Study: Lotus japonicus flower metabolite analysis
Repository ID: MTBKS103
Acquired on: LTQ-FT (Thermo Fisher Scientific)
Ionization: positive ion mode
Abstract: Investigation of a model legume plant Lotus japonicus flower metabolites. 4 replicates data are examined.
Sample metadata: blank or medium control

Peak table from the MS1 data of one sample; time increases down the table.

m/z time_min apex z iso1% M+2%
324.205 18.66 5.9e3 - - -
324.205 18.72 8.6e3 - - -
207.160 18.86 3.9e4 - - -
217.103 18.86 2.6e4 - - -
212.147 18.87 7.8e4 - - -
212.149 18.92 5.1e3 - - -
324.209 19.02 8.0e3 - - -
207.160 19.04 4.2e4 - - -
240.180 19.05 2.1e5 - - -
207.158 19.16 3.3e4 - - -
241.184 19.16 2.6e4 - - -
271.187 19.16 2.0e4 - - -
253.221 19.19 1.4e4 - - -
208.192 19.23 1.6e4 - - -
217.103 19.30 2.1e4 - - -
217.103 19.56 1.6e4 - - -
271.189 19.56 1.6e4 - - -
217.103 19.64 2.3e4 - - -
241.185 19.65 2.0e4 - - -
294.259 19.67 1.4e4 1 17 -
250.211 19.72 1.7e4 - - -
240.176 19.79 1.6e5 - - -
241.184 19.79 2.4e4 - - -
324.208 19.79 1.2e4 - - -
296.268 19.88 1.1e4 - - -
238.201 19.88 7.0e3 - - -
241.182 19.90 1.9e4 - - -
207.158 19.95 3.7e4 - - -
240.177 19.96 1.4e5 - - -
240.181 19.99 1.6e5 - - -
324.205 20.04 1.1e4 - - -
392.288 20.06 4.2e3 - - -
224.185 20.10 1.0e5 - - -
241.184 20.14 2.1e4 - - -
437.346 20.19 7.0e3 - - -
241.183 20.23 2.0e4 - - -
296.270 20.25 9.6e3 - - -
306.264 20.32 5.0e3 - - -
241.185 20.35 1.5e4 - - -
207.159 20.41 6.7e3 - - -
271.188 20.43 1.6e4 - - -
250.209 20.46 4.0e3 - - -
207.158 20.50 4.3e4 - - -
261.131 20.53 1.3e4 - - -
286.209 20.54 1.6e4 - - -
284.206 20.55 4.1e5 - - -
256.175 20.61 8.2e4 1 13 -
239.149 20.61 3.0e4 - - -
285.210 20.62 1.1e5 - - -
610.185 20.63 5.9e3 - - -
266.228 20.65 4.1e3 - - -
240.152 20.67 9.8e4 - - -
312.238 20.67 4.3e3 - - -
224.186 20.69 1.5e4 - - -
253.220 20.71 1.2e4 - - -
286.213 20.74 1.2e4 - - -
207.158 20.77 3.8e4 - - -
271.189 20.79 1.2e4 - - -
610.184 20.81 5.4e3 - - -
241.182 20.86 1.6e4 - - -
240.182 20.88 7.5e4 - - -
241.182 20.94 1.2e4 - - -
285.205 21.01 6.0e4 - - -
250.208 21.01 1.2e4 - - -
250.208 21.07 1.4e4 - - -
294.259 21.11 1.2e4 - - -
322.295 21.12 1.0e4 - - -
271.188 21.14 4.5e3 - - -
261.131 21.16 4.7e4 - - -
239.149 21.18 7.9e4 - - -
207.161 21.19 3.4e4 - - -
250.210 21.19 5.1e3 - - -
257.179 21.23 6.8e4 - - -
286.209 21.23 2.2e4 - - -
256.175 21.26 9.9e4 - - -
284.206 21.27 5.2e5 1 14 -
285.205 21.27 4.6e3 - - -
610.184 21.28 4.9e3 - - -
312.238 21.28 4.6e3 - - -
286.209 21.33 2.5e4 - - -
253.220 21.37 9.9e3 - - -
207.160 21.59 2.9e4 - - -
257.178 21.59 2.6e4 - - -
271.188 21.62 4.0e3 - - -
257.180 21.66 3.1e4 - - -
271.189 21.72 1.6e4 - - -
207.159 21.75 4.0e4 - - -
257.179 21.82 1.6e4 - - -
392.287 21.82 4.2e3 - - -
266.228 21.83 4.2e3 - - -
240.182 21.89 9.1e4 - - -
261.130 21.92 2.0e4 - - -
241.183 21.99 1.3e4 - - -
306.263 22.06 8.1e3 - - -
250.208 22.07 1.7e4 - - -
280.248 22.10 6.2e3 - - -
294.259 22.13 1.4e4 - - -
271.189 22.15 2.2e4 - - -
286.212 22.15 5.1e3 - - -
207.159 22.21 4.4e4 - - -
